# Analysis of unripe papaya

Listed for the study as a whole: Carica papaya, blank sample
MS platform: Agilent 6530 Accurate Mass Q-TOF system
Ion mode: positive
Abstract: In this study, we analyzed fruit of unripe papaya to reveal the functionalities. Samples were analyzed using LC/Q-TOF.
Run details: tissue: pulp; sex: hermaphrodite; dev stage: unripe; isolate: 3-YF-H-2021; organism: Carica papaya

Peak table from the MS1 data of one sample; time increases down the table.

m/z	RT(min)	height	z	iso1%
336.313	33.90	1.4e3	-	-
228.195	33.90	2.5e3	-	-
157.012	33.90	1.4e3	-	-
273.093	33.90	2.0e3	-	-
441.290	33.90	1.6e3	-	-
442.189	33.91	2.1e3	-	-
452.323	33.91	1.9e3	-	-
139.001	33.91	1.8e3	-	-
443.186	33.91	1.3e3	-	-
242.246	33.91	3.4e3	-	-
438.371	33.91	1.4e3	-	-
59.059	33.92	2.3e3	-	-
449.323	33.92	1.4e3	-	-
185.081	33.92	2.5e3	-	-
448.293	33.92	2.1e3	-	-
425.362	33.92	3.2e3	-	-
129.017	33.92	2.4e3	-	-
259.154	33.92	1.8e3	-	-
199.167	33.93	1.3e3	-	-
273.096	33.93	1.9e3	-	-
462.293	33.94	1.3e3	-	-
405.290	33.95	1.6e3	-	-
130.049	33.95	1.4e3	-	-
130.049	33.96	1.7e3	-	-
391.283	33.97	2.6e3	-	-
171.146	33.98	3.7e3	-	-
244.188	33.98	1.3e3	-	-
307.265	34.01	1.3e3	-	-
172.096	34.02	2.1e3	-	-
320.282	34.04	2.6e3	-	-
228.194	34.04	2.4e3	-	-
228.226	34.04	1.9e3	-	-
263.232	34.04	1.6e3	-	-
130.158	34.05	1.7e3	-	-
264.197	34.05	1.6e3	-	-
117.090	34.05	1.5e3	-	-
350.323	34.06	2.1e3	-	-
264.194	34.06	2.0e3	-	-
212.163	34.07	1.4e3	-	-
320.285	34.07	2.4e3	1	29
363.310	34.08	1.8e3	-	-
182.188	34.08	1.2e3	-	-
263.235	34.08	1.6e3	-	-
488.386	34.08	1.4e3	-	-
369.425	34.08	1.3e3	-	-
313.360	34.08	1.3e3	-	-
69.070	34.10	1.2e3	-	-
288.225	34.11	2.0e3	-	-
297.237	34.11	1.4e3	-	-
363.306	34.12	1.3e3	-	-
516.330	34.13	1.3e3	1	43
502.315	34.14	2.5e3	1	38
485.287	34.14	1.7e3	-	-
543.337	34.14	1.4e3	-	-
300.288	34.14	1.4e3	-	-
293.276	34.15	1.3e3	-	-
340.393	34.15	2.6e3	1	29
276.259	34.16	1.9e3	-	-
358.291	34.16	1.8e3	-	-
544.453	34.16	1.5e3	-	-
230.245	34.16	1.3e3	-	-
172.100	34.18	1.8e3	-	-
421.322	34.18	1.2e3	-	-
127.072	34.19	2.3e3	-	-
304.292	34.19	1.4e3	-	-
205.084	34.20	1.8e3	-	-
488.391	34.22	2.0e3	-	-
452.321	34.22	1.9e3	-	-
405.298	34.22	1.4e3	-	-
240.131	34.22	1.3e3	-	-
319.281	34.23	1.9e3	-	-
172.097	34.23	2.1e3	-	-
289.240	34.24	1.3e3	-	-
304.245	34.25	1.7e3	-	-
452.325	34.25	1.7e3	-	-
369.422	34.26	1.2e3	-	-
434.277	34.26	1.3e3	-	-
441.301	34.27	1.6e3	-	-
584.482	34.29	1.7e3	1	41
534.280	34.29	1.6e3	-	-
405.301	34.30	1.4e3	-	-
369.166	34.30	3.2e3	-	-
590.303	34.30	1.5e3	-	-
589.288	34.30	1.3e3	-	-
249.109	34.31	1.5e3	-	-
508.258	34.31	1.5e3	-	-
392.287	34.35	1.3e3	-	-
172.096	34.35	2.3e3	-	-
544.451	34.35	1.6e3	-	-
457.269	34.36	1.4e3	-	-
172.101	34.38	1.7e3	-	-
427.368	34.38	1.4e3	-	-
427.305	34.39	2.4e3	-	-
226.179	34.39	1.2e3	-	-
230.245	34.39	1.3e3	-	-
441.297	34.42	2.0e3	1	33
205.087	34.43	1.5e3	-	-
380.331	34.43	1.3e3	-	-
441.300	34.44	2.0e3	-	-
127.072	34.44	1.7e3	-	-
207.159	34.44	1.4e3	-	-
544.456	34.45	1.4e3	-	-
484.378	34.46	1.3e3	-	-
449.328	34.46	1.2e3	-	-
446.117	34.49	2.1e3	-	-
465.126	34.49	1.5e3	-	-
371.098	34.50	2.5e3	-	-
193.142	34.50	1.3e3	-	-
464.129	34.50	2.3e3	-	-
223.062	34.50	1.7e3	-	-
780.542	34.50	1.3e3	-	-
304.294	34.50	1.2e3	-	-
223.066	34.51	1.6e3	-	-
447.115	34.51	1.5e3	-	-
494.170	34.51	1.3e3	1	51
297.080	34.51	2.2e3	-	-
207.163	34.52	1.3e3	-	-
427.369	34.53	1.4e3	-	-
398.230	34.53	1.8e3	-	-
117.091	34.54	1.3e3	-	-
441.299	34.55	2.2e3	1	31
380.333	34.55	1.3e3	-	-
477.364	34.58	1.7e3	-	-
226.178	34.58	1.6e3	-	-
275.161	34.58	1.3e3	-	-
279.225	34.58	2.0e3	-	-
760.574	34.58	1.7e3	-	-
199.167	34.58	1.4e3	-	-
421.319	34.60	2.6e3	-	-
158.081	34.61	1.2e3	-	-
228.195	34.62	3.0e3	-	-
172.097	34.63	2.6e3	-	-
544.452	34.63	1.8e3	-	-
392.286	34.63	1.4e3	-	-
328.258	34.63	1.3e3	-	-
806.561	34.63	1.2e3	-	-
340.536	34.64	2.5e3	-	-
452.337	34.65	1.7e3	-	-
130.050	34.66	1.8e3	-	-
369.424	34.66	2.1e3	-	-
570.453	34.66	1.3e3	-	-
441.303	34.67	2.3e3	-	-
207.159	34.67	1.3e3	-	-
427.371	34.68	1.6e3	1	46
452.341	34.69	1.8e3	-	-
544.449	34.70	1.7e3	-	-
261.108	34.70	2.0e3	-	-
342.396	34.71	1.3e3	-	-
392.285	34.71	1.3e3	-	-
488.558	34.71	2.1e3	-	-
244.188	34.71	1.2e3	-	-
780.548	34.71	1.2e3	-	-
207.161	34.72	1.3e3	-	-
457.268	34.73	1.3e3	-	-
328.258	34.74	1.4e3	-	-
410.368	34.74	1.4e3	-	-
449.332	34.76	1.2e3	-	-
529.415	34.78	2.2e3	-	-
477.363	34.78	1.8e3	-	-
404.158	34.78	1.2e3	-	-
427.372	34.79	1.4e3	-	-
526.427	34.80	1.8e3	-	-
509.321	34.80	3.0e3	1	39
441.304	34.80	1.6e3	-	-
494.350	34.80	1.4e3	-	-
452.326	34.81	1.9e3	-	-
193.141	34.81	1.3e3	-	-
427.307	34.81	1.3e3	-	-
503.410	34.82	3.0e3	-	-
130.158	34.83	1.7e3	-	-
336.302	34.83	1.5e3	-	-
369.427	34.84	1.9e3	-	-
127.071	34.84	1.2e3	-	-
484.382	34.85	1.2e3	-	-
251.044	34.85	1.5e3	-	-
172.098	34.85	2.4e3	-	-
230.244	34.85	1.4e3	-	-
482.400	34.86	2.3e3	-	-
178.127	34.86	1.5e3	-	-
245.118	34.86	1.4e3	-	-
137.059	34.86	2.4e3	-	-
438.373	34.86	2.2e3	-	-
441.302	34.86	1.8e3	-	-
171.147	34.87	2.6e3	-	-
328.254	34.87	1.4e3	-	-
245.115	34.87	1.4e3	-	-
193.136	34.88	1.7e3	-	-
357.240	34.88	3.8e3	-	-
441.308	34.89	1.4e3	-	-
281.156	34.89	1.2e3	-	-
419.470	34.89	1.7e3	-	-
268.262	34.89	1.3e3	-	-
205.086	34.90	1.3e3	-	-
230.246	34.90	1.4e3	-	-
279.160	34.91	3.8e3	-	-
343.209	34.91	2.2e3	-	-
551.500	34.91	1.3e3	-	-
130.051	34.91	1.6e3	-	-
490.397	34.92	3.8e3	-	-
369.428	34.92	2.2e3	-	-
172.097	34.92	2.1e3	-	-
226.179	34.92	1.2e3	-	-
452.331	34.93	2.0e3	-	-
427.371	34.94	1.7e3	-	-
453.322	34.94	1.4e3	-	-
494.349	34.94	1.5e3	-	-
352.313	34.95	1.5e3	1	35
256.261	34.95	3.1e3	-	-
441.302	34.96	1.8e3	-	-
388.389	34.96	1.6e3	-	-
158.080	34.96	1.3e3	-	-
405.300	34.97	1.5e3	-	-
328.253	34.97	1.4e3	-	-
509.324	34.97	2.4e3	-	-
427.309	34.97	1.3e3	-	-
419.474	34.98	1.8e3	-	-
127.072	34.98	1.3e3	-	-
199.166	34.98	1.2e3	-	-
427.370	34.99	1.5e3	-	-
441.297	35.00	1.7e3	-	-
438.376	35.00	3.1e3	-	-
452.321	35.00	1.6e3	-	-
405.297	35.00	1.2e3	-	-
441.303	35.01	1.8e3	-	-
360.059	35.01	1.3e3	-	-
193.144	35.01	1.3e3	-	-
112.086	35.02	1.6e3	-	-
304.295	35.02	1.2e3	-	-
509.320	35.03	2.9e3	-	-
449.333	35.03	1.2e3	-	-
333.296	35.04	1.6e3	-	-
377.321	35.05	1.3e3	-	-
450.356	35.05	2.3e3	-	-
394.349	35.06	3.8e3	-	-
230.245	35.06	1.4e3	-	-
516.417	35.06	1.6e3	-	-
449.329	35.08	1.5e3	-	-
244.189	35.08	1.3e3	-	-
107.070	35.09	2.9e3	-	-
289.269	35.09	2.0e3	-	-
477.367	35.09	1.2e3	-	-
441.298	35.10	2.1e3	-	-
419.472	35.10	2.0e3	-	-
457.270	35.10	1.4e3	-	-
306.296	35.10	1.7e3	-	-
477.364	35.11	2.0e3	1	31
516.421	35.12	1.7e3	-	-
226.179	35.12	1.3e3	-	-
333.298	35.13	1.7e3	-	-
366.405	35.13	2.3e3	-	-
261.108	35.13	1.8e3	-	-
228.195	35.14	2.9e3	-	-
151.095	35.14	1.8e3	-	-
452.331	35.14	1.6e3	-	-
392.285	35.15	1.4e3	-	-
275.165	35.17	1.5e3	-	-
207.160	35.17	1.2e3	-	-
427.361	35.19	1.5e3	-	-
205.084	35.20	1.4e3	-	-
115.082	35.21	1.2e3	-	-
450.354	35.22	2.6e3	-	-
441.300	35.22	2.4e3	-	-
207.157	35.22	1.4e3	-	-
457.274	35.22	1.4e3	-	-
449.327	35.23	1.3e3	-	-
155.150	35.24	1.3e3	-	-
226.178	35.25	1.3e3	-	-
172.098	35.26	1.7e3	-	-
421.319	35.26	2.8e3	-	-
258.267	35.27	1.7e3	-	-
490.398	35.27	1.7e3	-	-
275.162	35.28	1.4e3	-	-
130.051	35.29	1.2e3	-	-
471.331	35.31	1.4e3	-	-
101.071	35.32	2.0e3	-	-
59.060	35.33	3.0e3	-	-
471.325	35.33	1.5e3	-	-
403.234	35.33	1.3e3	-	-
366.404	35.33	1.3e3	1	34
233.115	35.34	1.8e3	-	-
421.214	35.34	3.3e3	-	-
296.126	35.34	2.9e3	-	-
233.117	35.34	1.4e3	-	-
442.273	35.34	2.6e3	-	-
443.284	35.34	2.1e3	1	29
401.238	35.34	2.1e3	-	-
405.295	35.34	1.4e3	-	-
437.188	35.35	2.3e3	-	-
352.312	35.35	1.2e3	-	-
499.298	35.35	2.0e3	-	-
172.099	35.37	1.4e3	-	-
405.282	35.39	1.4e3	-	-
449.327	35.41	1.2e3	-	-
441.302	35.43	1.5e3	-	-
427.366	35.43	1.8e3	-	-
261.108	35.43	1.6e3	-	-
546.483	35.44	1.5e3	-	-
419.470	35.45	1.6e3	-	-
179.069	35.45	1.3e3	-	-
350.321	35.46	1.6e3	-	-
405.288	35.46	1.3e3	-	-
304.296	35.46	1.2e3	-	-
226.177	35.48	1.6e3	-	-
275.163	35.48	1.3e3	-	-
256.261	35.48	1.4e3	-	-
172.096	35.49	2.3e3	-	-
403.228	35.49	1.4e3	-	-
405.296	35.49	1.2e3	2	31
452.321	35.49	1.8e3	-	-
449.334	35.53	1.3e3	-	-
130.049	35.54	1.6e3	-	-
321.203	35.54	3.5e3	-	-
193.143	35.54	1.4e3	-	-
268.262	35.54	1.3e3	-	-
244.188	35.55	1.3e3	-	-
228.194	35.56	2.9e3	1	22
457.279	35.56	1.5e3	-	-
449.328	35.56	1.5e3	-	-
427.307	35.56	1.4e3	-	-
205.084	35.56	1.3e3	-	-
226.179	35.56	1.4e3	-	-
493.349	35.57	1.4e3	-	-
172.094	35.58	1.7e3	-	-
405.297	35.58	1.2e3	-	-
427.370	35.59	2.1e3	-	-
155.150	35.59	1.2e3	-	-
403.226	35.60	1.3e3	-	-
663.450	35.61	1.5e3	-	-
659.516	35.62	1.2e3	-	-
312.359	35.63	1.9e3	-	-
205.084	35.63	1.4e3	-	-
244.189	35.63	1.6e3	-	-
115.082	35.63	1.4e3	-	-
103.955	35.65	1.3e3	-	-
180.073	35.66	1.3e3	-	-
444.393	35.66	1.3e3	-	-
414.428	35.67	1.2e3	-	-
419.472	35.68	1.3e3	-	-
327.247	35.68	1.2e3	-	-
452.340	35.71	1.5e3	-	-
664.456	35.72	1.2e3	-	-
727.597	35.74	2.1e3	-	-
728.588	35.75	1.4e3	-	-
421.319	35.76	2.2e3	-	-
433.326	35.76	1.3e3	-	-
313.270	35.76	1.2e3	-	-
659.523	35.76	1.4e3	-	-
726.610	35.77	1.3e3	-	-
230.245	35.77	1.3e3	-	-
331.281	35.78	2.8e3	-	-
265.250	35.80	3.5e3	1	23
155.107	35.80	1.2e3	-	-
452.319	35.81	1.7e3	-	-
392.284	35.81	2.3e3	-	-
285.286	35.83	1.3e3	-	-
452.339	35.83	1.5e3	-	-
427.373	35.84	2.2e3	-	-
155.149	35.85	1.4e3	-	-
392.287	35.86	1.7e3	-	-
369.576	35.88	1.6e3	-	-
226.179	35.89	1.6e3	-	-
427.372	35.90	2.4e3	-	-
759.566	35.90	3.0e3	-	-
244.191	35.90	1.4e3	-	-
281.243	35.93	1.4e3	-	-
278.209	35.93	2.7e3	-	-
338.265	35.93	1.7e3	-	-
477.364	35.93	1.4e3	-	-
279.161	35.94	3.4e3	-	-
115.079	35.94	1.3e3	-	-
786.591	35.95	2.8e3	-	-
172.129	35.95	1.9e3	-	-
684.558	35.95	1.3e3	-	-
444.392	35.95	1.4e3	-	-
659.521	35.96	2.0e3	-	-
762.581	35.96	1.9e3	-	-
127.109	35.96	1.4e3	-	-
163.130	35.97	2.5e3	-	-
403.234	35.97	1.5e3	-	-
230.245	35.97	1.2e3	-	-
130.049	35.97	2.1e3	-	-
403.230	35.97	1.7e3	-	-
444.389	35.97	1.3e3	-	-
163.127	35.99	2.6e3	-	-
449.330	35.99	1.4e3	-	-
427.368	36.00	2.5e3	-	-
158.082	36.00	1.4e3	-	-
205.082	36.01	1.3e3	-	-
403.227	36.01	1.5e3	1	32
193.144	36.01	1.2e3	-	-
441.312	36.01	1.2e3	-	-
161.058	36.02	1.8e3	-	-
304.295	36.02	1.3e3	-	-
317.266	36.03	1.8e3	-	-
244.191	36.03	1.4e3	-	-
334.293	36.04	1.2e3	-	-
226.181	36.04	1.4e3	-	-
716.544	36.05	1.3e3	-	-
282.406	36.06	2.1e3	-	-
103.955	36.06	1.7e3	-	-
